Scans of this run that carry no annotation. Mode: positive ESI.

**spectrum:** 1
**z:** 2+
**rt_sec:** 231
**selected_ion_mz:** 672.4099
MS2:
73.029 = 5%
87.045 = 13%
89.060 = 58%
95.050 = 3%
99.044 = 3%
111.044 = 4%
131.071 = 3%
133.086 = 35%
155.071 = 3%
177.112 = 9%
239.149 = 3%
655.383 = 10%
663.896 = 71%
672.409 = 100%
$$$$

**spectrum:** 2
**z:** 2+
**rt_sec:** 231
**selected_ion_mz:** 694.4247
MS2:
73.029 = 5%
87.045 = 14%
89.060 = 56%
95.050 = 3%
111.044 = 4%
131.071 = 2%
133.086 = 36%
137.060 = 3%
155.070 = 3%
177.112 = 8%
239.149 = 2%
677.395 = 6%
685.909 = 60%
694.422 = 100%
$$$$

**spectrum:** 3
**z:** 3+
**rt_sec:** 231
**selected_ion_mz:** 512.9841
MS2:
85.029 = 8%
87.045 = 11%
89.060 = 55%
95.050 = 4%
111.045 = 5%
133.086 = 34%
177.112 = 11%
283.176 = 4%
495.959 = 27%
501.635 = 100%
501.970 = 15%
507.311 = 58%
507.645 = 9%
512.986 = 9%
$$$$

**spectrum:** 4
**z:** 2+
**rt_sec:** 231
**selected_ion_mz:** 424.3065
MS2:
105.070 = 6%
143.086 = 7%
155.085 = 6%
157.102 = 6%
245.154 = 9%
253.159 = 7%
271.170 = 17%
317.226 = 10%
335.237 = 33%
353.248 = 100%
371.258 = 37%
389.269 = 67%
407.280 = 9%
424.307 = 44%
$$$$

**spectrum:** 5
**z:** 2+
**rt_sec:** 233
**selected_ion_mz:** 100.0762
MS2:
55.055 = 1%
56.050 = 12%
57.071 = 1%
72.082 = 2%
82.066 = 4%
100.076 = 100%
$$$$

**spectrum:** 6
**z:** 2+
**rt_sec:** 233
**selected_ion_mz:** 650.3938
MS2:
73.029 = 4%
87.045 = 12%
89.060 = 54%
95.050 = 4%
111.044 = 5%
133.086 = 32%
137.060 = 3%
155.070 = 3%
177.112 = 8%
195.122 = 3%
239.149 = 3%
633.370 = 11%
641.883 = 77%
650.396 = 100%
$$$$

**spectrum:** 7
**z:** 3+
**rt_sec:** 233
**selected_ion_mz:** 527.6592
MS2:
73.029 = 5%
87.045 = 13%
89.060 = 66%
95.049 = 4%
133.086 = 35%
137.060 = 4%
177.112 = 11%
195.122 = 4%
510.635 = 27%
516.310 = 100%
516.645 = 9%
521.986 = 81%
522.318 = 8%
527.661 = 17%
$$$$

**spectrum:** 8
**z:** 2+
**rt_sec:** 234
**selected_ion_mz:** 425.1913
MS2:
70.066 = 25%
91.055 = 24%
105.070 = 12%
116.071 = 14%
120.081 = 16%
213.124 = 25%
263.139 = 15%
264.123 = 15%
341.149 = 62%
354.251 = 19%
389.171 = 68%
390.272 = 11%
407.181 = 38%
425.192 = 100%
$$$$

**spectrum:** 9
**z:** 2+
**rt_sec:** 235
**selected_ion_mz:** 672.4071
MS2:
73.029 = 4%
87.045 = 12%
89.060 = 49%
95.050 = 4%
99.044 = 2%
111.044 = 4%
113.060 = 2%
131.070 = 2%
133.086 = 31%
155.070 = 2%
177.112 = 8%
655.383 = 9%
663.896 = 70%
672.409 = 100%
$$$$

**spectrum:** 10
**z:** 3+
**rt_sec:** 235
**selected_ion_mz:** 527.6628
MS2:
73.029 = 5%
87.045 = 17%
89.060 = 69%
95.050 = 3%
111.045 = 4%
133.086 = 42%
177.112 = 14%
283.175 = 4%
510.635 = 27%
516.310 = 100%
516.646 = 14%
521.986 = 84%
522.321 = 10%
527.662 = 19%
$$$$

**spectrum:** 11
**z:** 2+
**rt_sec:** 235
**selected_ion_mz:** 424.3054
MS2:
105.070 = 8%
143.086 = 9%
155.085 = 7%
157.101 = 6%
169.101 = 7%
245.154 = 10%
271.169 = 17%
317.227 = 9%
335.237 = 37%
353.247 = 100%
371.258 = 41%
389.268 = 75%
407.280 = 11%
424.307 = 56%
$$$$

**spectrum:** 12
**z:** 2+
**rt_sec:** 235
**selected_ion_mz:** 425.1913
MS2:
70.066 = 23%
91.055 = 21%
105.070 = 13%
116.071 = 14%
120.081 = 16%
213.123 = 20%
263.139 = 11%
264.123 = 15%
341.150 = 47%
354.251 = 14%
389.171 = 61%
390.272 = 11%
407.181 = 35%
425.192 = 100%
$$$$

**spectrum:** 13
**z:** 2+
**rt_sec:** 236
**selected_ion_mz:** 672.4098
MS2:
73.029 = 5%
87.045 = 11%
89.060 = 49%
95.050 = 4%
111.044 = 4%
113.060 = 2%
131.070 = 2%
133.086 = 30%
155.070 = 2%
177.112 = 9%
239.149 = 2%
655.382 = 9%
663.896 = 67%
672.409 = 100%
$$$$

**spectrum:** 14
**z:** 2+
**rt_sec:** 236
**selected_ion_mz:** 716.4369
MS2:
73.029 = 4%
87.045 = 13%
89.060 = 53%
95.050 = 3%
99.045 = 2%
111.045 = 3%
113.060 = 2%
131.071 = 2%
133.086 = 35%
155.071 = 3%
177.112 = 9%
699.410 = 6%
707.922 = 49%
716.436 = 100%
$$$$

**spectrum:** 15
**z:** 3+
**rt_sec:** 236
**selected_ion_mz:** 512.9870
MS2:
73.029 = 3%
85.029 = 5%
87.045 = 11%
89.060 = 60%
111.045 = 3%
133.086 = 40%
177.112 = 14%
195.123 = 3%
495.960 = 44%
501.635 = 100%
501.966 = 12%
507.311 = 80%
507.643 = 7%
512.988 = 8%
$$$$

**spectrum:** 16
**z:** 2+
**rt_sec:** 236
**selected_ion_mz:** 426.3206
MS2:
79.055 = 4%
81.071 = 4%
91.055 = 6%
93.071 = 5%
105.070 = 10%
119.086 = 7%
131.086 = 4%
145.101 = 5%
239.180 = 5%
337.253 = 7%
355.263 = 100%
373.274 = 67%
391.284 = 10%
426.322 = 51%
$$$$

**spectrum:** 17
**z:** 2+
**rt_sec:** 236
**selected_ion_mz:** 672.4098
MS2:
73.029 = 5%
81.034 = 3%
87.045 = 14%
89.060 = 55%
95.050 = 4%
99.044 = 2%
111.044 = 5%
113.060 = 3%
133.086 = 34%
137.060 = 3%
177.112 = 9%
655.383 = 10%
663.896 = 69%
672.409 = 100%
$$$$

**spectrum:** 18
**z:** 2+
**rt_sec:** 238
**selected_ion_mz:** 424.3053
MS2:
91.055 = 6%
105.070 = 9%
143.086 = 6%
145.101 = 6%
245.155 = 8%
253.158 = 7%
271.169 = 17%
317.227 = 12%
335.237 = 35%
353.248 = 100%
371.258 = 45%
389.269 = 69%
407.280 = 10%
424.307 = 45%
$$$$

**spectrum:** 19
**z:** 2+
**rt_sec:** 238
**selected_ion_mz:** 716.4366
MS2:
73.029 = 4%
87.045 = 13%
89.060 = 58%
95.050 = 4%
99.045 = 2%
111.045 = 4%
113.060 = 2%
133.086 = 37%
155.070 = 3%
177.112 = 9%
283.176 = 2%
699.410 = 6%
707.922 = 53%
716.435 = 100%
$$$$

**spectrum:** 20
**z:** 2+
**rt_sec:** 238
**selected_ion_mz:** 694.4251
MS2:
73.029 = 4%
87.045 = 13%
89.060 = 57%
95.050 = 3%
111.044 = 5%
113.060 = 3%
131.071 = 3%
133.086 = 36%
155.070 = 4%
177.112 = 9%
283.174 = 3%
677.395 = 6%
685.909 = 62%
694.422 = 100%
$$$$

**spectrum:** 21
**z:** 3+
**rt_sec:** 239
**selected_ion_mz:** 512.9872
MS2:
73.029 = 5%
75.242 = 2%
85.029 = 5%
87.045 = 12%
89.060 = 58%
133.086 = 38%
137.060 = 2%
177.112 = 11%
495.959 = 30%
501.634 = 100%
501.965 = 9%
507.310 = 55%
507.645 = 5%
512.986 = 7%
$$$$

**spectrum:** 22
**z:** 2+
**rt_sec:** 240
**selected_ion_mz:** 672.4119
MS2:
73.029 = 4%
87.045 = 12%
89.060 = 56%
95.050 = 3%
99.045 = 3%
111.044 = 4%
131.070 = 3%
133.086 = 34%
155.070 = 3%
177.112 = 9%
239.148 = 3%
655.382 = 8%
663.895 = 79%
672.409 = 100%
$$$$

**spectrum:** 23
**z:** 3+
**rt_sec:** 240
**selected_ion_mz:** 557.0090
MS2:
73.029 = 3%
87.045 = 13%
89.060 = 50%
95.049 = 2%
111.044 = 3%
133.086 = 34%
177.112 = 10%
283.176 = 2%
539.988 = 9%
545.662 = 63%
546.000 = 6%
551.337 = 100%
551.670 = 13%
557.012 = 35%
$$$$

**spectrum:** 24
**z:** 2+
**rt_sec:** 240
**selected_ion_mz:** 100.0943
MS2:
55.055 = 10%
56.050 = 100%
57.071 = 4%
72.082 = 10%
82.066 = 34%
$$$$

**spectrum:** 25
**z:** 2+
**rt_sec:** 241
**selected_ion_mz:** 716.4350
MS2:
73.029 = 5%
87.045 = 15%
89.060 = 64%
95.050 = 4%
99.045 = 3%
111.045 = 5%
131.070 = 3%
133.086 = 39%
137.059 = 2%
155.070 = 3%
177.112 = 9%
699.408 = 5%
707.922 = 58%
716.435 = 100%
$$$$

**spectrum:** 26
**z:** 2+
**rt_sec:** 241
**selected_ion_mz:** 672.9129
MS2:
73.029 = 4%
87.045 = 10%
89.060 = 47%
90.063 = 3%
95.050 = 3%
111.044 = 3%
131.070 = 2%
133.086 = 29%
134.089 = 3%
177.112 = 7%
239.149 = 2%
655.885 = 8%
664.398 = 68%
672.911 = 100%
$$$$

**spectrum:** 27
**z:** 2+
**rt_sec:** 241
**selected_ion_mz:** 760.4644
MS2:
73.029 = 5%
87.045 = 14%
89.060 = 57%
95.050 = 4%
99.044 = 3%
111.044 = 4%
113.060 = 3%
131.070 = 4%
133.086 = 36%
155.070 = 3%
177.112 = 10%
743.438 = 4%
751.949 = 46%
760.461 = 100%
$$$$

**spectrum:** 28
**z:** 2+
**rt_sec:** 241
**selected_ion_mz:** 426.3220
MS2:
79.055 = 4%
81.070 = 5%
91.055 = 6%
93.070 = 6%
95.086 = 4%
105.070 = 9%
119.086 = 8%
131.086 = 5%
145.101 = 4%
337.252 = 5%
355.263 = 100%
373.273 = 66%
391.282 = 9%
426.322 = 47%
$$$$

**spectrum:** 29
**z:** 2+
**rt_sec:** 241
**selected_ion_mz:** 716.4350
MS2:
73.029 = 5%
87.045 = 13%
89.060 = 53%
95.050 = 3%
111.044 = 3%
131.071 = 2%
133.086 = 33%
137.059 = 3%
155.070 = 3%
177.112 = 9%
239.148 = 2%
699.411 = 5%
707.922 = 53%
716.435 = 100%
$$$$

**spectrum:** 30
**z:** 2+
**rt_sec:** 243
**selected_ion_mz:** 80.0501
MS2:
53.040 = 2%
80.050 = 100%
$$$$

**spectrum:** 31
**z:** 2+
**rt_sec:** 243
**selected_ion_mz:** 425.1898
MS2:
70.066 = 27%
91.055 = 22%
103.055 = 7%
105.070 = 14%
116.071 = 15%
120.081 = 16%
130.065 = 7%
213.123 = 21%
263.139 = 14%
264.123 = 17%
341.150 = 63%
389.171 = 67%
407.182 = 36%
425.191 = 100%
$$$$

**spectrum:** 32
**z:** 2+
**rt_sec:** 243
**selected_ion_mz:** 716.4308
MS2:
73.029 = 5%
87.045 = 13%
89.060 = 60%
95.050 = 3%
111.045 = 4%
113.060 = 2%
131.070 = 3%
133.086 = 37%
137.060 = 2%
155.070 = 3%
177.112 = 9%
699.409 = 5%
707.922 = 55%
716.435 = 100%
$$$$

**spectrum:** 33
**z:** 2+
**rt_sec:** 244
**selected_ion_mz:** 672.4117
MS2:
73.029 = 4%
87.045 = 12%
89.060 = 49%
95.049 = 4%
99.045 = 3%
111.044 = 3%
113.060 = 2%
131.071 = 2%
133.086 = 32%
155.070 = 3%
177.112 = 8%
655.383 = 7%
663.895 = 70%
672.409 = 100%
$$$$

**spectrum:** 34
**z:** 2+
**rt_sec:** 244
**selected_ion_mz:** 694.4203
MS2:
73.029 = 4%
87.045 = 12%
89.060 = 52%
95.050 = 3%
111.044 = 4%
113.060 = 3%
133.086 = 34%
155.070 = 3%
177.112 = 10%
239.149 = 3%
283.175 = 2%
677.395 = 7%
685.909 = 58%
694.422 = 100%
$$$$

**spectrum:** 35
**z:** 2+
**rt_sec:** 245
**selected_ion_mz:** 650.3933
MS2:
73.029 = 4%
87.045 = 14%
89.060 = 55%
95.050 = 4%
111.045 = 4%
113.060 = 3%
133.086 = 36%
155.070 = 3%
177.112 = 10%
195.123 = 3%
239.148 = 3%
633.366 = 11%
641.883 = 78%
650.396 = 100%
$$$$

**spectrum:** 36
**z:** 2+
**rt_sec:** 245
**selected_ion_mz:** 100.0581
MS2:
55.055 = 10%
56.050 = 100%
72.082 = 11%
82.066 = 32%
$$$$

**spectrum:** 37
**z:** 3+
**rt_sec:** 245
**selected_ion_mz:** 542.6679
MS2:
73.029 = 7%
87.045 = 13%
89.060 = 68%
121.795 = 2%
131.070 = 2%
133.086 = 39%
134.090 = 3%
177.113 = 12%
525.644 = 18%
531.320 = 86%
531.657 = 12%
536.996 = 100%
537.329 = 10%
542.672 = 33%
$$$$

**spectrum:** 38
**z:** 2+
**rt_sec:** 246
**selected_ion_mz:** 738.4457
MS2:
69.034 = 2%
73.029 = 4%
87.045 = 13%
89.060 = 57%
95.050 = 3%
111.044 = 4%
113.060 = 2%
131.070 = 2%
133.086 = 35%
175.096 = 2%
177.112 = 9%
721.423 = 4%
729.936 = 46%
738.448 = 100%
$$$$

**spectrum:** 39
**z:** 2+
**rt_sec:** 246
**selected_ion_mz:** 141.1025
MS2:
71.659 = 24%
71.734 = 23%
74.879 = 24%
78.119 = 27%
81.504 = 23%
81.530 = 34%
85.361 = 32%
85.492 = 26%
89.320 = 23%
96.227 = 27%
100.076 = 31%
107.877 = 31%
138.564 = 24%
141.103 = 100%
$$$$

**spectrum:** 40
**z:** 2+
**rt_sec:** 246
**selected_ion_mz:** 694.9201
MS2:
73.029 = 6%
87.045 = 14%
89.060 = 59%
90.064 = 4%
95.050 = 4%
111.044 = 6%
113.060 = 4%
131.071 = 3%
133.086 = 35%
134.090 = 4%
177.112 = 9%
677.894 = 9%
686.411 = 66%
694.923 = 100%
$$$$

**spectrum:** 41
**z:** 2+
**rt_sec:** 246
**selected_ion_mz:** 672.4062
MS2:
73.029 = 5%
87.045 = 12%
89.060 = 53%
95.050 = 4%
111.044 = 5%
131.071 = 2%
133.086 = 32%
137.060 = 2%
155.070 = 3%
177.112 = 10%
239.148 = 2%
655.381 = 8%
663.896 = 68%
672.409 = 100%
$$$$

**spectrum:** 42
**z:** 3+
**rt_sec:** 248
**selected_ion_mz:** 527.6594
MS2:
73.029 = 5%
86.371 = 2%
87.045 = 14%
89.060 = 56%
133.086 = 39%
177.113 = 11%
371.227 = 2%
510.634 = 26%
510.975 = 2%
516.311 = 100%
516.645 = 9%
521.986 = 81%
522.320 = 10%
527.660 = 18%
$$$$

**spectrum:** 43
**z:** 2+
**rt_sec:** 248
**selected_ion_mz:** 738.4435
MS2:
73.029 = 4%
87.045 = 14%
89.060 = 53%
95.050 = 3%
99.045 = 2%
111.044 = 3%
113.060 = 2%
131.071 = 2%
133.086 = 33%
155.070 = 2%
177.112 = 9%
721.424 = 4%
729.935 = 41%
738.449 = 100%
$$$$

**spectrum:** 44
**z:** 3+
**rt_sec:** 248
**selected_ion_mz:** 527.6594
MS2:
73.029 = 6%
87.045 = 15%
89.060 = 68%
95.050 = 3%
99.045 = 3%
113.060 = 3%
133.086 = 45%
177.112 = 9%
510.635 = 24%
516.311 = 100%
516.639 = 4%
521.986 = 89%
522.321 = 7%
527.660 = 21%
$$$$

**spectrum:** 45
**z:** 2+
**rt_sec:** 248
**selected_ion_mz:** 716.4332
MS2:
73.029 = 4%
87.045 = 15%
89.060 = 57%
95.050 = 4%
111.045 = 4%
113.060 = 2%
131.071 = 3%
133.086 = 36%
137.060 = 3%
155.070 = 3%
177.112 = 10%
699.412 = 6%
707.922 = 52%
716.436 = 100%
$$$$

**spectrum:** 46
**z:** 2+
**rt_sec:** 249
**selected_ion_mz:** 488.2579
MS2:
69.071 = 7%
70.066 = 28%
213.124 = 16%
230.139 = 13%
261.159 = 10%
289.152 = 6%
291.170 = 9%
300.371 = 6%
309.181 = 16%
404.219 = 17%
434.228 = 6%
452.240 = 25%
470.249 = 15%
488.260 = 100%
$$$$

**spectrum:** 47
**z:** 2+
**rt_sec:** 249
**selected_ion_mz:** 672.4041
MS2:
73.029 = 4%
81.034 = 3%
87.045 = 13%
89.060 = 52%
95.050 = 3%
111.044 = 4%
113.060 = 3%
133.086 = 34%
155.070 = 3%
177.112 = 7%
239.149 = 3%
655.383 = 9%
663.896 = 75%
672.409 = 100%
$$$$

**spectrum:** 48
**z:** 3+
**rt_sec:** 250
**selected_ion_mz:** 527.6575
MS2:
73.029 = 7%
86.374 = 3%
87.045 = 16%
89.060 = 73%
113.060 = 3%
133.086 = 43%
177.112 = 16%
283.174 = 3%
510.635 = 23%
516.310 = 100%
516.645 = 14%
521.986 = 81%
522.321 = 9%
527.663 = 14%
$$$$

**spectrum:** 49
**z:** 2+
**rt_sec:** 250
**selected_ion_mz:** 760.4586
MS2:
73.029 = 5%
87.045 = 16%
89.060 = 59%
95.050 = 3%
111.045 = 2%
113.060 = 3%
131.071 = 3%
133.086 = 32%
177.112 = 10%
283.174 = 3%
300.312 = 3%
743.434 = 3%
751.948 = 39%
760.462 = 100%
$$$$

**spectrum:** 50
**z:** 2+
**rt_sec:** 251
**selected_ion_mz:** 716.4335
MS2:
73.029 = 5%
81.034 = 2%
87.045 = 14%
89.060 = 56%
95.050 = 4%
99.045 = 3%
111.044 = 5%
113.060 = 3%
133.086 = 34%
137.060 = 3%
177.112 = 8%
699.410 = 6%
707.922 = 52%
716.436 = 100%
$$$$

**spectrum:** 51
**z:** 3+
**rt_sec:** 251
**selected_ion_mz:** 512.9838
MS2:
73.029 = 4%
78.078 = 3%
87.045 = 10%
89.060 = 51%
133.086 = 33%
177.112 = 11%
283.173 = 3%
300.372 = 8%
495.959 = 38%
501.635 = 100%
501.969 = 12%
507.311 = 72%
507.643 = 6%
512.986 = 9%
$$$$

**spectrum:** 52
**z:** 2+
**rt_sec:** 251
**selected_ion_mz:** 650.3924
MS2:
73.029 = 4%
87.045 = 14%
89.060 = 49%
95.050 = 4%
111.045 = 4%
113.060 = 3%
131.071 = 3%
133.086 = 34%
137.060 = 3%
177.113 = 7%
239.149 = 3%
633.369 = 10%
641.883 = 78%
650.396 = 100%
$$$$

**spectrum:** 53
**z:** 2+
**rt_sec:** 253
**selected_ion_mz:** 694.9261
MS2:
73.029 = 4%
87.045 = 10%
89.060 = 44%
90.064 = 3%
95.050 = 3%
111.045 = 4%
113.061 = 1%
131.070 = 1%
133.086 = 26%
134.090 = 3%
177.112 = 7%
677.905 = 6%
686.411 = 57%
694.924 = 100%
$$$$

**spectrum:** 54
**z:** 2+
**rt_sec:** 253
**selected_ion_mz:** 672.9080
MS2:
73.029 = 4%
87.045 = 12%
89.060 = 49%
90.063 = 3%
95.049 = 2%
111.044 = 4%
133.086 = 29%
134.090 = 4%
175.097 = 2%
177.112 = 6%
195.123 = 2%
655.881 = 9%
664.398 = 66%
672.911 = 100%
$$$$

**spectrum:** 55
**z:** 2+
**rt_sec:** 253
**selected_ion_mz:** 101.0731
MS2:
56.050 = 69%
56.059 = 16%
57.054 = 100%
73.085 = 16%
83.069 = 49%
$$$$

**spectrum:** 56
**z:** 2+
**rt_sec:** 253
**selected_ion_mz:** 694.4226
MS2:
73.029 = 4%
87.045 = 14%
89.060 = 52%
95.050 = 4%
111.045 = 5%
131.070 = 3%
133.086 = 36%
155.071 = 2%
175.096 = 3%
177.112 = 9%
239.150 = 2%
677.396 = 5%
685.909 = 62%
694.423 = 100%
$$$$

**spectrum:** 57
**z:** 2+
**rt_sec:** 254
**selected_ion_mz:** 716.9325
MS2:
73.029 = 5%
87.045 = 14%
89.060 = 50%
90.064 = 3%
95.050 = 3%
131.070 = 3%
133.086 = 31%
134.089 = 3%
155.070 = 1%
177.112 = 6%
283.174 = 2%
699.908 = 4%
708.423 = 51%
716.937 = 100%
$$$$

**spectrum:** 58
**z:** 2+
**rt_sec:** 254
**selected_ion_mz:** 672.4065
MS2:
73.029 = 4%
87.045 = 12%
89.060 = 51%
95.050 = 4%
111.044 = 4%
113.060 = 3%
133.086 = 31%
155.070 = 3%
177.113 = 8%
239.148 = 3%
300.315 = 2%
655.384 = 11%
663.896 = 69%
672.409 = 100%
$$$$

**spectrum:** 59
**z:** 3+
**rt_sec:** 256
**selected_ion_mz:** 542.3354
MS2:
73.029 = 6%
87.045 = 13%
89.060 = 65%
96.238 = 2%
107.895 = 2%
133.086 = 47%
177.113 = 14%
283.176 = 2%
525.308 = 16%
530.986 = 94%
531.322 = 9%
536.661 = 100%
536.994 = 10%
542.337 = 31%
$$$$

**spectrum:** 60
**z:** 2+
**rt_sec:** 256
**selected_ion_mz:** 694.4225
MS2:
73.029 = 4%
87.045 = 13%
89.060 = 52%
95.050 = 3%
99.044 = 3%
111.044 = 5%
131.071 = 3%
133.086 = 31%
177.112 = 9%
239.149 = 2%
283.174 = 3%
677.395 = 7%
685.909 = 60%
694.422 = 100%
$$$$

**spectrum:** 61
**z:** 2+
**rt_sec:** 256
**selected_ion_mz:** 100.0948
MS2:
55.055 = 11%
56.050 = 100%
57.071 = 4%
72.082 = 10%
82.066 = 28%
$$$$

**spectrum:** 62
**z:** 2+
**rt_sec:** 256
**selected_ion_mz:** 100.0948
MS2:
55.055 = 12%
56.050 = 100%
57.071 = 4%
72.081 = 11%
82.066 = 33%
$$$$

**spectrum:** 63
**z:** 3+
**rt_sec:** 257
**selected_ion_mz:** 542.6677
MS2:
73.029 = 4%
78.361 = 3%
87.045 = 11%
89.060 = 55%
90.064 = 2%
133.086 = 35%
177.113 = 10%
300.371 = 10%
525.646 = 16%
531.320 = 78%
531.651 = 4%
536.996 = 100%
537.331 = 7%
542.673 = 25%
$$$$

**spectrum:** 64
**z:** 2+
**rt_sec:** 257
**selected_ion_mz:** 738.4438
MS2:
73.029 = 4%
81.034 = 2%
87.045 = 12%
89.060 = 51%
95.050 = 3%
99.045 = 2%
111.045 = 4%
113.060 = 2%
131.070 = 3%
133.086 = 30%
177.112 = 8%
721.423 = 3%
729.935 = 43%
738.448 = 100%
$$$$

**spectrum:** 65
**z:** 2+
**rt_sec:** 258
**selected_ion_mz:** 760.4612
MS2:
73.029 = 3%
77.949 = 3%
87.045 = 12%
89.060 = 50%
95.050 = 2%
111.045 = 3%
113.060 = 2%
131.071 = 3%
133.086 = 31%
155.070 = 1%
177.112 = 8%
300.367 = 2%
751.949 = 35%
760.462 = 100%
$$$$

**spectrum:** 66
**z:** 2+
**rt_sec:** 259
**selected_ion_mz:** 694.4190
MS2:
73.029 = 4%
87.045 = 12%
89.060 = 49%
95.049 = 3%
111.044 = 3%
113.060 = 3%
131.071 = 3%
133.086 = 31%
137.060 = 2%
177.112 = 9%
239.148 = 1%
677.401 = 6%
685.909 = 52%
694.422 = 100%
$$$$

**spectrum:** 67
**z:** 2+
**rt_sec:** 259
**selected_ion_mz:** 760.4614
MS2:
73.029 = 4%
77.998 = 1%
87.045 = 15%
89.060 = 60%
95.050 = 2%
99.044 = 2%
111.044 = 3%
113.060 = 3%
131.070 = 3%
133.086 = 35%
155.070 = 2%
177.112 = 8%
751.948 = 41%
760.462 = 100%
$$$$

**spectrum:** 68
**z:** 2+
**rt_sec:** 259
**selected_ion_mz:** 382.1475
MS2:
80.050 = 3%
81.035 = 3%
83.050 = 2%
106.066 = 2%
108.045 = 2%
109.053 = 2%
122.060 = 2%
160.076 = 2%
238.108 = 38%
284.113 = 9%
300.317 = 2%
336.144 = 4%
364.139 = 21%
382.150 = 100%
$$$$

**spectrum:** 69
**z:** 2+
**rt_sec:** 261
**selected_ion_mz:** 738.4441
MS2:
73.029 = 4%
87.045 = 14%
89.060 = 51%
95.050 = 2%
111.045 = 3%
113.060 = 1%
131.071 = 2%
133.086 = 30%
177.112 = 8%
239.150 = 2%
283.176 = 1%
721.425 = 5%
729.935 = 45%
738.449 = 100%
$$$$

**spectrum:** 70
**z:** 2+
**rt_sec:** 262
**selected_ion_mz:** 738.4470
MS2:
73.029 = 4%
87.045 = 13%
89.060 = 60%
95.050 = 4%
99.045 = 3%
111.044 = 3%
131.070 = 3%
133.086 = 34%
155.070 = 2%
177.112 = 9%
239.149 = 3%
721.417 = 7%
729.934 = 47%
738.449 = 100%
$$$$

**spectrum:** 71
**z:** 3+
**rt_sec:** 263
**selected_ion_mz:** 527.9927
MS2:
58.938 = 5%
73.029 = 6%
77.946 = 4%
81.382 = 4%
85.226 = 4%
87.045 = 13%
89.060 = 54%
133.086 = 40%
177.112 = 9%
510.968 = 31%
516.645 = 100%
516.979 = 4%
522.320 = 84%
527.995 = 22%
$$$$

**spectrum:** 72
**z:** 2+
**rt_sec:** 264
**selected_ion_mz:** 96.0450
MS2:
68.050 = 5%
78.116 = 1%
96.045 = 100%
$$$$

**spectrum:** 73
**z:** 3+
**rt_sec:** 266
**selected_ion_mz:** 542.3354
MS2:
73.029 = 3%
77.948 = 3%
87.045 = 12%
89.060 = 57%
133.086 = 38%
177.113 = 12%
209.395 = 3%
525.313 = 10%
530.986 = 70%
531.322 = 6%
536.569 = 3%
536.662 = 100%
537.001 = 11%
542.338 = 28%
$$$$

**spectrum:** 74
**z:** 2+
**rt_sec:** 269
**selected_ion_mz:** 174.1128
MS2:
55.055 = 3%
56.050 = 5%
70.066 = 4%
71.074 = 4%
81.770 = 1%
81.819 = 1%
82.066 = 2%
85.527 = 1%
89.551 = 1%
100.076 = 34%
108.081 = 2%
110.097 = 8%
128.107 = 100%
174.113 = 14%
$$$$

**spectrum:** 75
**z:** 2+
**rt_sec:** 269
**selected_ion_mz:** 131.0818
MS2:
70.030 = 4%
70.066 = 16%
88.076 = 100%
103.055 = 2%
114.055 = 4%
131.082 = 11%
$$$$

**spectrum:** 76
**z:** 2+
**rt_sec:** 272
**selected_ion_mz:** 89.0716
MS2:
72.045 = 100%
72.082 = 3%
89.072 = 13%
$$$$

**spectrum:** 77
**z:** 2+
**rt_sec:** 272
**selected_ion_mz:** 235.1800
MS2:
56.050 = 2%
70.066 = 37%
81.045 = 11%
82.053 = 28%
83.061 = 21%
86.097 = 11%
93.045 = 14%
95.061 = 3%
110.072 = 100%
121.040 = 3%
162.103 = 7%
166.061 = 8%
207.124 = 7%
217.109 = 3%
$$$$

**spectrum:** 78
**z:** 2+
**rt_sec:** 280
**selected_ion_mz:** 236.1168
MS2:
70.066 = 53%
71.069 = 23%
81.045 = 12%
82.053 = 35%
83.057 = 14%
83.061 = 24%
84.064 = 16%
93.045 = 18%
94.049 = 14%
110.072 = 100%
111.075 = 76%
163.107 = 10%
167.065 = 9%
208.127 = 16%
$$$$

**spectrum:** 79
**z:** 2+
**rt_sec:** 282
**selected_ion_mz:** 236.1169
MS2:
70.066 = 44%
71.069 = 25%
81.045 = 12%
82.053 = 31%
83.057 = 13%
83.061 = 24%
84.064 = 12%
93.045 = 19%
94.049 = 13%
110.072 = 100%
111.069 = 9%
111.075 = 69%
163.106 = 11%
208.128 = 16%
$$$$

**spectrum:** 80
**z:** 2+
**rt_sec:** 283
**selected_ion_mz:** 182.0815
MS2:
79.055 = 15%
91.055 = 37%
95.050 = 17%
107.050 = 17%
119.050 = 22%
121.065 = 38%
135.044 = 52%
136.076 = 26%
137.060 = 17%
147.044 = 36%
152.071 = 51%
164.071 = 100%
165.055 = 20%
182.082 = 65%
$$$$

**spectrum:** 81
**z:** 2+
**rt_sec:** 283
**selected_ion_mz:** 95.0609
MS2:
58.936 = 1%
68.050 = 20%
77.821 = 1%
77.855 = 1%
77.866 = 1%
77.884 = 1%
77.947 = 1%
85.033 = 1%
85.102 = 1%
85.154 = 1%
85.160 = 1%
91.437 = 1%
95.061 = 100%
107.882 = 2%
$$$$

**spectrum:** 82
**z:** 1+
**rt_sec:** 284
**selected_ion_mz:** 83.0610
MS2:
55.055 = 5%
56.051 = 4%
58.937 = 4%
74.994 = 4%
75.028 = 5%
75.107 = 4%
83.061 = 100%
$$$$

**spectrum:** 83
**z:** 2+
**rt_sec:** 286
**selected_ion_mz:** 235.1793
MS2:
70.066 = 41%
81.045 = 11%
82.053 = 29%
83.061 = 22%
86.097 = 6%
93.045 = 18%
95.061 = 4%
98.060 = 3%
110.072 = 100%
138.067 = 3%
162.103 = 10%
166.061 = 9%
207.124 = 10%
217.108 = 4%
$$$$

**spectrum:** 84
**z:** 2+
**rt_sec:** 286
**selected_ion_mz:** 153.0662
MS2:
80.050 = 4%
84.045 = 1%
85.488 = 1%
92.050 = 17%
95.013 = 1%
96.045 = 1%
108.045 = 8%
110.060 = 5%
121.790 = 1%
126.055 = 5%
131.658 = 1%
135.056 = 1%
136.039 = 6%
153.066 = 100%
$$$$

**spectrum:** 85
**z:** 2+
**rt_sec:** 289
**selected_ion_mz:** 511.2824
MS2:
58.066 = 3%
60.082 = 6%
67.055 = 3%
79.055 = 4%
84.082 = 4%
85.029 = 41%
91.055 = 7%
105.071 = 2%
117.070 = 3%
130.086 = 9%
131.086 = 2%
144.102 = 6%
187.148 = 3%
511.284 = 100%
$$$$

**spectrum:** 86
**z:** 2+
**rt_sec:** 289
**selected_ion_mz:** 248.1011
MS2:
71.037 = 5%
84.045 = 8%
86.097 = 3%
91.055 = 6%
102.055 = 4%
115.063 = 8%
130.050 = 17%
184.134 = 9%
189.074 = 5%
202.105 = 5%
202.144 = 4%
212.128 = 4%
230.139 = 81%
248.101 = 100%
$$$$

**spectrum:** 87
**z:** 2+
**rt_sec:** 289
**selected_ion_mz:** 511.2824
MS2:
58.066 = 3%
60.082 = 7%
67.055 = 3%
79.055 = 4%
84.081 = 5%
85.029 = 41%
91.055 = 6%
105.071 = 3%
117.070 = 3%
130.086 = 10%
144.102 = 7%
187.148 = 3%
331.191 = 3%
511.285 = 100%
$$$$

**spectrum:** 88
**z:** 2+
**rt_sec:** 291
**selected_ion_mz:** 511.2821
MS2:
58.066 = 3%
60.082 = 7%
67.055 = 3%
79.055 = 4%
84.082 = 4%
85.029 = 34%
91.055 = 6%
105.070 = 2%
117.070 = 2%
130.086 = 8%
131.086 = 2%
144.102 = 6%
331.190 = 2%
511.284 = 100%
$$$$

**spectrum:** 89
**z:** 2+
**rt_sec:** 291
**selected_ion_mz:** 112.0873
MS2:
58.934 = 1%
68.050 = 7%
78.112 = 2%
78.132 = 1%
81.624 = 1%
83.061 = 9%
85.373 = 2%
85.451 = 1%
89.392 = 1%
89.423 = 1%
95.061 = 100%
112.087 = 38%
114.489 = 1%
121.782 = 2%
$$$$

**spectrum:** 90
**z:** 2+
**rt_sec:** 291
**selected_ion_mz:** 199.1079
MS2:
70.066 = 42%
74.728 = 3%
77.985 = 3%
77.990 = 3%
85.242 = 3%
97.077 = 3%
109.077 = 3%
121.076 = 4%
125.071 = 39%
153.102 = 22%
163.086 = 15%
181.098 = 27%
199.108 = 100%
212.510 = 3%
$$$$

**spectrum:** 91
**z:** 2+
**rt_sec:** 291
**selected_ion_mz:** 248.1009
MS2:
69.034 = 3%
71.037 = 6%
84.045 = 7%
86.097 = 2%
91.055 = 5%
115.063 = 10%
130.050 = 13%
184.133 = 9%
189.073 = 2%
202.105 = 4%
202.144 = 4%
212.128 = 4%
230.139 = 94%
248.101 = 100%
$$$$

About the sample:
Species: Homo sapiens
MS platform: Thermo Q Exactive HF hybrid Orbitrap
Time: infancy
Clinical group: peanut allergic
Material: feces
Run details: chromatography: HILIC; SeQuant ZIC-pHILIC (150 x 2.1 mm,5um); allergic infant: Allergic infant
Dataset: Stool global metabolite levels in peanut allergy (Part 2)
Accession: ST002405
